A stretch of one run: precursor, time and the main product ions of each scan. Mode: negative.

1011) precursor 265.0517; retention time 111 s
121.030	0.176
96.962	1.000
95.934	0.044
94.923	0.044
93.030	0.044
88.026	0.044
88.021	0.088
79.958	0.220
79.951	0.044
77.038	0.132
63.961	0.088
61.989	0.567
59.012	0.044
42.001	0.088

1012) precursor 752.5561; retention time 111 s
752.550	1.000
702.532	0.300
700.523	0.150
671.443	0.150
466.330	0.075
464.314	0.075
375.025	0.075
305.244	0.150
303.222	0.300
265.147	0.075
253.215	0.150
96.963	0.075
96.958	0.150
61.989	0.150

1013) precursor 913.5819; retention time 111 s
752.565	1.000
752.535	0.750
752.508	0.750
702.558	0.250
702.518	0.250
700.508	0.250
303.222	0.250
210.846	0.500
180.016	0.500
168.071	0.250
141.014	0.250
132.045	0.250
129.057	0.250
119.943	0.250

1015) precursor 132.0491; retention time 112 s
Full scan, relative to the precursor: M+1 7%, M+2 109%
131.036	1.000

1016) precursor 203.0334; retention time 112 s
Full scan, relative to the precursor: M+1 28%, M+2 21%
160.886	0.024
132.035	0.024
121.033	0.325
117.925	0.024
100.934	0.024
100.918	0.024
99.921	0.024
92.027	0.024
77.042	1.000
71.015	0.024
61.988	0.072
59.012	0.072
41.999	0.024

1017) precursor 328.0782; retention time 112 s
171.103	0.187
167.025	0.187
166.161	0.373
146.024	0.187
121.029	0.187
119.947	0.187
115.036	0.187
92.926	0.187
83.014	0.187
77.038	0.187
74.023	0.187
72.002	0.187
61.987	1.000
59.016	0.187

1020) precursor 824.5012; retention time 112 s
824.489	0.479
774.584	0.126
774.533	0.168
774.506	0.126
750.528	1.000
742.550	0.126
742.523	0.425
688.543	0.270
688.499	0.126
688.484	0.126
327.222	0.084
303.237	0.084
281.240	0.084
92.928	0.084

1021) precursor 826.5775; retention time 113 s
826.588	0.210
824.489	0.090
776.560	0.193
774.537	0.090
753.553	0.090
752.546	1.000
750.562	0.060
744.565	0.150
744.508	0.060
690.525	0.090
690.495	0.060
303.234	0.120
281.243	0.090
92.926	0.060

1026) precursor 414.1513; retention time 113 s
380.315	1.000
376.019	0.667
336.310	0.667
212.066	0.667
192.044	0.667
115.037	0.333
113.034	0.333
98.022	0.333
92.920	0.333
74.022	0.333
74.013	0.333
61.991	0.667
61.984	0.667
59.015	1.000

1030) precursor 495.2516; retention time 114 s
435.254	0.333
410.286	0.333
375.028	1.000
353.266	0.333
327.233	0.667
321.287	0.667
309.229	0.333
283.254	0.333
283.233	0.667
264.272	0.333
252.273	0.667
134.046	0.333
75.009	0.333

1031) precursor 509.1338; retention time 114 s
287.134	0.636
284.269	0.255
281.254	1.000
281.054	0.127
258.059	0.127
255.115	0.255
180.011	0.127
169.090	0.127
158.024	0.127
153.002	0.255
149.053	0.127
119.944	0.127
114.042	0.255
61.988	0.255

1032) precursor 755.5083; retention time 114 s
673.477	1.000
673.451	0.730
417.228	0.146
391.238	0.146
353.047	0.146
305.242	0.146
287.146	0.146
282.250	0.292
281.252	0.292
281.236	0.292
280.235	0.292
267.233	0.146
255.238	0.146
152.994	0.146

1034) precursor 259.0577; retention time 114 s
115.046	1.000
115.037	1.000
94.981	1.000

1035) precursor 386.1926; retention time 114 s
308.286	1.000
308.269	1.000
264.153	1.000
255.113	1.000
242.163	1.000
204.830	1.000
149.036	1.000
141.016	1.000
121.029	1.000
59.013	1.000

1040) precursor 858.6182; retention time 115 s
855.788	0.500
852.601	0.500
852.576	0.750
784.581	1.000
778.555	0.750
777.563	0.250
773.525	0.250
770.546	0.250
716.523	0.500
499.228	0.250
305.247	0.250
303.220	0.250
115.043	0.250
61.988	0.250

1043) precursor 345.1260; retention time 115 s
311.167	0.667
235.137	1.000
201.011	0.333
194.053	0.333
165.049	0.333
141.016	0.667
119.946	0.333
111.055	0.333
91.057	0.333
74.024	1.000
61.989	0.667
59.015	0.667
43.003	0.333
41.999	0.333

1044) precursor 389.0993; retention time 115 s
329.226	0.333
317.097	0.333
271.025	0.333
253.215	0.333
235.141	0.333
219.182	0.333
180.035	0.333
174.064	0.333
147.046	0.333
121.033	0.333
111.056	0.333
94.930	0.333
61.987	0.333
59.013	1.000

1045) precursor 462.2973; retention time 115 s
462.297	1.000
269.245	0.250
255.227	0.250
255.119	0.250
196.037	0.250
152.995	0.500
147.041	0.250
115.042	0.250
111.018	0.250
96.965	0.250
78.954	0.250
61.985	0.250
59.013	0.250

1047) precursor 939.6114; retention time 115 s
939.615	1.000
857.486	0.200
824.526	0.200
823.533	0.400
823.505	0.400
745.544	0.400
744.546	0.200
575.777	0.200
180.039	0.200
180.018	1.000
179.037	0.800
132.045	0.200
119.944	0.200
61.989	0.200

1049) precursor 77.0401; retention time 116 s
59.967	1.000

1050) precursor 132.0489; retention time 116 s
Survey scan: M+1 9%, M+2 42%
76.972	1.000

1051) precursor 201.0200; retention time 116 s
103.051	0.500
59.013	1.000
59.009	0.500

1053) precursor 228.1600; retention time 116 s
148.026	1.000
121.029	0.228
79.958	0.455
76.952	0.114
75.945	0.114
61.986	0.114

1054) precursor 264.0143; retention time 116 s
211.136	0.667
197.164	0.333
178.048	0.333
148.022	0.333
132.045	0.667
115.034	0.333
103.953	0.333
63.961	1.000
61.988	1.000

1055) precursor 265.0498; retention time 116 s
238.079	0.061
180.061	0.061
121.030	0.349
115.037	0.123
99.026	0.061
96.962	1.000
77.042	0.495
63.965	0.123
61.986	0.245
42.001	0.123

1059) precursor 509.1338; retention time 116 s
464.317	1.000
365.119	0.333
287.153	0.333
287.131	0.667
284.260	0.333
281.245	1.000
255.227	0.333
250.048	0.333
176.992	0.333
169.098	0.667
158.030	0.667
146.949	0.333
61.989	0.333
59.019	0.333

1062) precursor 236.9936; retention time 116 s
165.091	0.500
137.022	0.500
121.033	0.500
107.045	0.500
75.010	1.000
71.016	0.500
59.018	1.000

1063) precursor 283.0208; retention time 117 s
162.029	0.500
151.057	0.500
148.021	0.500
129.031	0.500
106.042	1.000
89.026	0.500
75.007	0.500
61.988	1.000

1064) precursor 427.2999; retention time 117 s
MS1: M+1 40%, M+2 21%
393.308	0.395
381.318	0.262
350.319	0.105
349.323	1.000
292.304	0.105
280.313	0.105
280.289	0.105
121.040	0.052
115.042	0.052
111.053	0.052
99.047	0.052
74.025	0.157
61.989	0.210
59.017	0.105

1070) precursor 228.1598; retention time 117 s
211.140	0.163
150.052	0.109
148.027	1.000
146.022	0.109
96.965	0.109
96.018	0.054
79.960	0.218
76.952	0.109
75.943	0.109
74.027	0.054
69.006	0.054
61.987	0.163
59.017	0.054
42.000	0.109

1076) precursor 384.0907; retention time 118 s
284.052	1.000
278.279	1.000
216.077	1.000
121.029	1.000
74.022	1.000

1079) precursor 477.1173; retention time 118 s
311.065	0.333
309.281	0.333
307.273	0.667
287.129	0.333
284.258	0.667
283.271	0.333
270.036	0.333
255.232	1.000
192.043	0.333
169.089	0.333
131.033	0.333
78.958	0.333
61.985	0.333

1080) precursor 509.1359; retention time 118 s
449.287	0.500
393.300	0.250
387.097	0.250
311.080	0.250
287.134	0.500
284.269	0.500
283.254	0.250
281.259	0.500
281.245	1.000
255.110	0.250
152.990	0.500
61.985	0.250

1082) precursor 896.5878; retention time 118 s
830.601	0.354
830.561	0.177
830.549	0.532
770.531	0.177
757.539	0.354
756.603	0.532
756.553	1.000
756.522	0.532
748.532	0.177
748.497	0.177
723.472	0.177
702.537	0.177
165.060	0.177
165.050	0.177

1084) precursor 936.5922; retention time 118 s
936.599	1.000
907.564	0.191
906.641	0.382
906.608	0.191
906.574	0.191
906.477	0.191
770.570	0.191
744.543	0.191
742.550	0.286
179.035	0.964
168.060	0.095
146.963	0.095
119.943	0.095
61.985	0.095

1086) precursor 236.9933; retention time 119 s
163.023	0.333
80.970	0.333
75.008	0.667
61.987	0.333
59.015	1.000

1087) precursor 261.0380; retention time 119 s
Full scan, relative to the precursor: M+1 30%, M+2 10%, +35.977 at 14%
201.011	0.500
165.062	0.500
160.988	0.500
149.029	0.500
147.039	0.500
117.058	0.500
116.930	0.500
107.052	0.500
106.044	1.000
103.055	0.500
77.039	0.500
75.014	1.000
59.011	0.500

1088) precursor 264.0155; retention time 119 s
244.129	0.317
205.005	0.158
180.029	0.158
133.051	0.158
132.051	0.476
63.963	0.317
61.991	1.000

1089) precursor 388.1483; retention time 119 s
256.108	1.000
192.046	1.000
61.985	1.000
59.014	1.000

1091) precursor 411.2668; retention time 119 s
377.271	0.259
375.031	0.517
365.285	0.259
353.039	0.129
333.295	1.000
329.234	0.129
276.276	0.129
244.096	0.259
201.100	0.129
171.092	0.129
121.024	0.129
113.037	0.129
74.031	0.129
61.987	0.259

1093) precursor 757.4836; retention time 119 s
699.479	0.500
675.480	0.500
379.293	1.000
367.281	0.500
335.317	1.000
335.296	1.000
296.262	0.500
294.251	0.500
282.257	0.500
282.243	0.500
281.243	1.000
279.234	0.500
268.227	0.500
267.236	1.000

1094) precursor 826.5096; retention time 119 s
826.500	0.485
776.557	0.323
776.526	0.485
757.539	0.646
757.489	0.323
752.551	1.000
745.544	0.323
744.543	0.323
744.508	0.323
690.488	0.161
500.274	0.161
281.243	0.161
121.026	0.161
94.984	0.161

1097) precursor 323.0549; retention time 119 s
157.119	1.000
146.957	1.000
119.941	1.000
107.045	1.000
59.014	1.000

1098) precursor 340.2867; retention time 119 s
296.301	0.500
268.079	0.250
224.081	0.250
176.975	0.250
165.060	0.250
165.046	0.250
146.963	0.250
146.076	0.500
107.053	0.250
93.007	0.250
76.968	0.250
74.023	1.000
61.985	0.500
59.013	0.500

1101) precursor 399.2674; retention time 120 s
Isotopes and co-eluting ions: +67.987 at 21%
365.275	0.325
353.295	0.195
353.271	0.130
321.287	1.000
264.269	0.195
180.018	0.065
121.032	0.195
111.055	0.065
109.043	0.065
92.928	0.065
74.030	0.195
61.988	0.195
59.017	0.195
41.994	0.065

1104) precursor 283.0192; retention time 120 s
201.017	0.500
121.032	0.500
106.047	1.000
77.039	0.500

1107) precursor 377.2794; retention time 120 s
267.178	0.500
216.075	1.000
199.164	0.500
143.067	0.500
134.051	0.500
61.991	1.000
59.011	0.500

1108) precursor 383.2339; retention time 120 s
267.169	1.000
255.178	1.000
223.184	1.000
216.077	1.000
216.064	0.500
189.032	0.500
179.037	1.000
157.121	0.500
121.033	1.000
106.039	0.500
77.046	0.500
74.020	0.500
61.986	0.500
59.014	0.500

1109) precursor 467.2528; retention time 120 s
351.256	1.000
339.262	0.200
307.275	0.600
277.155	0.200
215.128	0.400
201.015	0.200
170.112	0.200
152.992	0.200
146.963	0.200
121.027	0.400
113.030	0.200
111.022	0.200
61.991	0.400
59.015	0.200

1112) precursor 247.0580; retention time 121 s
165.068	0.333
165.057	0.333
147.046	1.000
103.064	0.333
103.050	0.333
87.012	0.333
72.992	0.667

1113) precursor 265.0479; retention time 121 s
238.083	0.078
222.010	0.078
221.058	0.078
159.022	0.078
146.017	0.078
121.029	1.000
115.036	0.078
96.962	0.892
77.038	0.506
61.988	0.643
59.011	0.157

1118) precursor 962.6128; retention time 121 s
962.622	0.250
939.633	0.250
939.556	0.250
938.651	0.250
938.574	1.000
938.544	0.500
938.505	0.250
938.466	0.250
877.492	0.250
768.566	0.250
744.574	0.500
744.543	1.000
203.026	0.750
179.032	0.500

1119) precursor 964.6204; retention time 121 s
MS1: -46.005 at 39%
962.613	0.667
938.613	0.333
920.419	0.333
883.488	0.333
770.566	0.667
762.529	0.333
203.030	0.333
180.020	0.667
179.034	1.000
178.985	0.333
119.948	0.333

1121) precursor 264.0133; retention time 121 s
178.052	1.000
65.956	0.500
61.988	1.000

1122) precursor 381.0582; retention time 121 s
337.213	0.500
201.015	1.000
179.032	0.500
107.050	0.500
96.958	0.500
94.926	0.500

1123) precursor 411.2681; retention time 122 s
381.220	0.200
377.296	0.400
377.279	0.800
375.023	0.400
365.285	0.400
365.269	0.600
353.036	0.200
334.281	0.200
333.290	1.000
276.262	0.200
247.104	0.200
123.062	0.200
61.988	0.200

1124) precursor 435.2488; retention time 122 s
403.264	0.667
377.258	0.667
375.026	1.000
365.267	0.333
333.282	1.000
333.264	0.333
276.262	0.333
267.227	0.333
224.031	0.333
152.996	0.333
110.990	0.667
78.956	0.667

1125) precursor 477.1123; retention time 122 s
435.307	0.129
435.278	0.258
435.240	0.129
417.249	0.129
415.096	0.129
309.276	0.129
284.265	0.386
283.254	0.129
215.031	0.129
192.050	1.000
138.975	0.129
121.029	0.258
74.011	0.258
61.992	0.258

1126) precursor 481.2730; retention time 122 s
365.277	1.000
321.284	1.000
284.253	0.500
283.256	0.500
256.229	1.000
255.229	0.500
255.106	0.500
253.213	1.000
201.025	0.500
192.050	1.000
171.070	0.500
149.060	0.500
78.956	0.500
61.986	0.500

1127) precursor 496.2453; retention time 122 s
496.240	1.000
430.221	0.333
380.304	0.333
375.023	0.333
365.272	0.333
321.289	0.333
283.252	0.333
171.986	0.667
61.987	0.667

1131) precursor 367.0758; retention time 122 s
174.064	0.138
171.101	0.138
169.101	0.349
165.059	0.276
158.065	0.138
149.062	0.211
134.012	0.138
121.030	1.000
116.039	0.138
109.079	0.138
77.038	0.138
74.027	0.138
61.987	0.138
59.013	0.211

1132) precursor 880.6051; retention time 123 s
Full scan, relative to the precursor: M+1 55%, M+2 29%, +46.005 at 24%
880.595	0.952
806.601	0.081
745.559	0.081
745.548	0.106
744.531	1.000
699.519	0.053
687.526	0.053
281.247	0.081
148.039	0.053
121.029	0.871
119.949	0.081
92.930	0.053
77.038	0.053
61.987	0.053

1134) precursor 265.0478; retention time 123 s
238.083	0.134
121.030	0.537
96.959	0.671
77.042	1.000
61.987	0.268

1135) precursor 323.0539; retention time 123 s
265.150	1.000
122.074	0.500
121.024	1.000
107.050	0.500
96.958	1.000
77.039	1.000
59.017	1.000
42.001	0.500

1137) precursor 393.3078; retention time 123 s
311.217	0.333
255.227	0.667
216.081	0.333
192.046	1.000
135.029	0.333
111.059	0.333

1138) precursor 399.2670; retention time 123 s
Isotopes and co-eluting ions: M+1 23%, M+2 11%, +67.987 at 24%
365.272	0.346
353.276	0.231
321.287	1.000
264.251	0.115
255.232	0.115
253.130	0.231
252.273	0.231
121.026	0.231
119.948	0.115
111.037	0.115
74.018	0.115
61.985	0.115
59.011	0.115
42.000	0.231

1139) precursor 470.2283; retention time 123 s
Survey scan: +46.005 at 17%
399.216	0.200
365.296	0.200
365.269	0.400
353.284	0.400
351.259	0.200
321.284	1.000
252.266	0.200
216.068	0.200
192.043	0.200
61.989	0.600

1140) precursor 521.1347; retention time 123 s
470.231	0.249
461.267	0.124
436.287	0.124
436.269	0.124
365.272	0.124
351.251	0.124
289.092	0.124
282.250	0.124
281.254	0.124
243.093	0.124
192.054	1.000
165.055	0.124
94.922	0.124
61.986	0.124

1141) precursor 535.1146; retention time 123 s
371.231	0.250
371.009	0.250
308.955	0.250
307.261	0.250
288.137	0.250
287.134	0.250
255.234	0.250
255.220	0.250
199.023	0.250
192.056	0.250
192.048	1.000
146.969	0.750
121.024	0.250
74.007	0.250

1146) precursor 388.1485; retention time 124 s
308.269	0.500
296.308	0.262
296.292	0.262
283.107	0.500
266.254	0.262
256.115	0.262
180.107	0.262
158.081	0.262
150.059	0.262
121.036	0.262
121.030	1.000
74.025	0.500
61.987	1.000
59.013	0.762

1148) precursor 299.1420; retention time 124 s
223.016	0.095
165.977	0.095
129.025	0.095
122.036	0.095
121.029	1.000
106.047	0.095
87.013	0.095
77.048	0.190
77.039	0.190
62.964	0.095
61.991	0.190
59.015	0.190

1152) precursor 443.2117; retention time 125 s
398.027	0.159
397.035	0.432
351.254	0.398
339.262	0.239
307.278	1.000
238.243	0.080
218.043	0.080
203.036	0.080
192.045	0.080
121.032	0.080
111.056	0.080
87.006	0.080
74.025	0.080
61.988	0.080

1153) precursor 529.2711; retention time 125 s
529.269	0.400
385.236	0.400
351.262	1.000
307.278	0.200
307.261	0.400
305.252	0.200
304.226	0.200
281.045	0.200
255.110	0.200
192.048	0.200
165.051	0.200
146.964	0.200
143.042	0.200
121.023	0.200

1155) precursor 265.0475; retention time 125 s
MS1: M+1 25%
180.035	0.030
132.048	0.030
121.027	0.996
116.072	0.030
100.934	0.030
96.959	0.456
80.963	0.016
79.958	0.046
78.059	0.016
77.042	1.000
63.961	0.046
61.988	0.408
59.014	0.046
41.999	0.030

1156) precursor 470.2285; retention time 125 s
385.238	0.256
352.268	0.168
351.267	1.000
339.280	0.256
339.262	0.256
339.247	0.168
307.275	0.336
216.075	0.168
121.033	0.336
77.037	0.088
63.945	0.088
61.992	0.600
59.011	0.088
45.994	0.088

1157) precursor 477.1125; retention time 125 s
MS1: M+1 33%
477.106	0.068
333.087	0.068
289.099	0.172
287.143	0.104
287.134	0.068
284.269	0.172
283.259	0.104
281.252	0.068
192.048	1.000
171.064	0.104
121.033	0.172
74.007	0.172
71.990	0.036
61.991	0.068

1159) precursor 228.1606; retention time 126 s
211.132	0.400
167.143	0.200
148.024	1.000
134.025	0.200
98.006	0.400
97.003	0.200
96.960	0.200
79.961	1.000
76.956	0.400
75.944	0.400
70.037	0.200
69.013	0.400
61.985	0.800
41.999	0.400

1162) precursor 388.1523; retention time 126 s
345.077	0.500
308.252	0.500
307.261	0.500
283.129	0.500
283.105	0.500
281.047	0.500
256.115	0.500
177.001	0.500
142.021	0.500
121.030	1.000
74.024	0.500
61.987	1.000
59.013	0.500

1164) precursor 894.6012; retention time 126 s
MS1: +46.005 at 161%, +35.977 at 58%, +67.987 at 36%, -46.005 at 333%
894.611	0.505
881.563	0.202
881.517	0.202
881.500	0.404
880.591	0.697
820.576	0.303
806.557	0.202
745.544	0.101
744.550	1.000
255.236	0.101
163.032	0.101
135.040	0.101
121.030	0.303
61.989	0.101

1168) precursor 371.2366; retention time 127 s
337.244	0.600
325.251	0.400
293.259	1.000
234.153	0.400
209.164	0.200
194.048	0.200
150.064	0.200
143.044	0.200
115.018	0.200
74.027	0.200
74.022	0.400
74.006	0.400
61.993	0.200
59.014	0.800

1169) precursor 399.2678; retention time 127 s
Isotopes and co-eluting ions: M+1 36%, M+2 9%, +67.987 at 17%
365.272	0.397
353.285	0.183
321.289	1.000
293.290	0.110
264.267	0.110
253.128	0.073
252.266	0.073
121.026	0.073
111.059	0.146
96.959	0.073
74.027	0.397
61.994	0.073
59.014	0.073
41.994	0.037

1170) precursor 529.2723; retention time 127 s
529.279	0.231
407.243	0.231
385.252	0.231
365.277	0.347
351.259	1.000
321.294	0.463
307.281	0.231
304.234	0.347
287.136	0.231
255.234	0.231
192.043	0.347
134.051	0.116
121.026	0.116
119.948	0.116

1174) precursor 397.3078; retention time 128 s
397.309	1.000
319.267	0.500
319.257	1.000
281.177	0.500
267.172	0.500
201.019	0.500
187.102	0.500
171.138	0.500
143.113	0.500
130.085	0.500
121.027	0.500
80.963	0.500
61.989	1.000
59.017	1.000

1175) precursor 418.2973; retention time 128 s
418.300	0.093
289.109	0.047
277.024	0.070
193.053	0.047
192.047	1.000
180.069	0.116
171.055	0.070
148.022	0.070
121.027	0.093
75.009	0.023
74.008	0.306
71.994	0.070
61.991	0.316
59.016	0.093

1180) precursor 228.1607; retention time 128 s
167.157	0.500
167.145	1.000
148.022	0.500
140.017	0.250
134.030	0.250
98.011	0.500
96.959	0.250
79.955	0.250
75.942	0.250
74.011	0.500
69.009	0.750
61.992	0.500
61.987	0.500
41.999	0.750

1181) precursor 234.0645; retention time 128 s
191.051	0.500
191.039	0.500
162.020	0.500
148.043	1.000
148.019	0.500
147.031	0.500
119.037	1.000
61.985	0.500

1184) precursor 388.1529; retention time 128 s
351.264	0.165
339.278	0.083
339.265	0.248
307.270	1.000
306.303	0.083
279.288	0.083
250.248	0.083
238.250	0.165
74.019	0.083
74.007	0.083
61.989	0.165

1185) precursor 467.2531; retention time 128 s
407.226	0.250
361.238	0.250
351.264	1.000
339.252	0.250
308.296	0.250
307.278	0.250
307.268	0.500
283.110	0.250
152.995	0.250
121.944	0.250
119.941	0.250

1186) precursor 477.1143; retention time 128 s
351.267	0.105
284.274	0.105
283.273	0.105
281.247	0.105
258.974	0.052
255.113	0.052
221.085	0.052
192.052	1.000
171.060	0.052
169.101	0.105
121.035	0.105
78.958	0.052
74.007	0.105
61.987	0.052

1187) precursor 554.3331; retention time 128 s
480.306	0.600
480.287	0.400
353.049	0.200
352.271	0.200
330.254	0.200
329.244	0.800
327.235	0.200
311.075	0.200
287.143	0.400
266.118	0.200
255.225	1.000
227.198	0.200
192.046	0.400
152.990	0.200

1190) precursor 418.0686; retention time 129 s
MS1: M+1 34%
374.302	0.036
289.101	0.036
277.022	0.053
255.121	0.036
192.046	1.000
180.067	0.140
171.062	0.071
163.036	0.036
148.024	0.036
121.033	0.071
74.008	0.421
71.993	0.071
61.988	0.228
41.998	0.018

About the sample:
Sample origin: Homo sapiens
Acquired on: ABI Sciex 6600 TripleTOF
Genotype: wild type
Strain: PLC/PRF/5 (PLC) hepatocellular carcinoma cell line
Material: Cultured cells
Run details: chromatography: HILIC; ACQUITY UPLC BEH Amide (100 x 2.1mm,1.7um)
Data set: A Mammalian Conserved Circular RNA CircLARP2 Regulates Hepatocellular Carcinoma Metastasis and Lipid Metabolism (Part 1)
